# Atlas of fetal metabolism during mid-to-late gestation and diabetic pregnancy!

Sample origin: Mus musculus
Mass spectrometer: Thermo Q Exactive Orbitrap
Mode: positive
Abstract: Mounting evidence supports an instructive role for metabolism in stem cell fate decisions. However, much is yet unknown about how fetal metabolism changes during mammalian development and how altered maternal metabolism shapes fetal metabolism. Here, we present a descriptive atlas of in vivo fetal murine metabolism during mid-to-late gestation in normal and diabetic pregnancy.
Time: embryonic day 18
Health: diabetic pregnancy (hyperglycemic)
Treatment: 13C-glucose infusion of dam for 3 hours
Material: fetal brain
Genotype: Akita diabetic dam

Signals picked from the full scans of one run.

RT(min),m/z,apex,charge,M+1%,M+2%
4.02,114.0806,4.6e4,-,-,-
4.02,152.0376,4.5e4,-,-,-
4.02,205.1181,4.3e4,-,-,-
4.02,107.0494,4.2e4,-,-,-
4.02,170.0922,3.9e4,-,-,-
4.02,114.0983,3.9e4,-,-,-
4.02,91.0540,3.7e4,-,-,-
4.02,498.1892,3.5e4,-,-,-
4.02,77.0385,3.3e4,-,-,-
4.02,357.1650,3.1e4,-,-,-
4.02,447.3572,3.0e4,-,-,-
4.02,144.0807,2.8e4,-,-,-
4.02,316.1612,2.5e4,-,-,-
4.02,401.2467,2.5e4,-,-,-
4.02,346.1311,2.0e4,-,-,-
4.02,624.2097,2.0e4,-,-,-
4.02,652.3745,1.9e4,-,-,-
4.02,198.0431,1.8e4,-,-,-
4.02,178.0355,1.8e4,-,-,-
4.02,347.1264,1.7e4,-,-,-
4.02,205.9880,1.6e4,-,-,-
4.08,167.0834,1.7e5,-,-,-
4.08,267.0582,1.4e5,-,-,-
4.08,103.0546,1.3e5,-,-,-
4.08,413.1230,1.0e5,1,20,-
4.08,212.0117,9.3e4,-,-,-
4.08,131.0492,9.2e4,-,-,-
4.08,213.0942,7.9e4,-,-,-
4.08,190.0861,7.3e4,-,-,-
4.08,118.0653,7.3e4,-,-,-
4.08,456.0651,6.0e4,-,-,-
4.08,472.1811,5.9e4,-,-,-
4.08,336.1911,5.3e4,-,-,-
4.08,244.0632,5.1e4,-,-,-
4.08,382.1999,4.9e4,-,-,-
4.08,599.1618,4.8e4,-,-,-
4.08,371.0316,4.1e4,-,-,-
4.08,207.1128,4.1e4,-,-,-
4.08,120.0458,4.0e4,-,-,-
4.08,120.0949,3.9e4,-,-,-
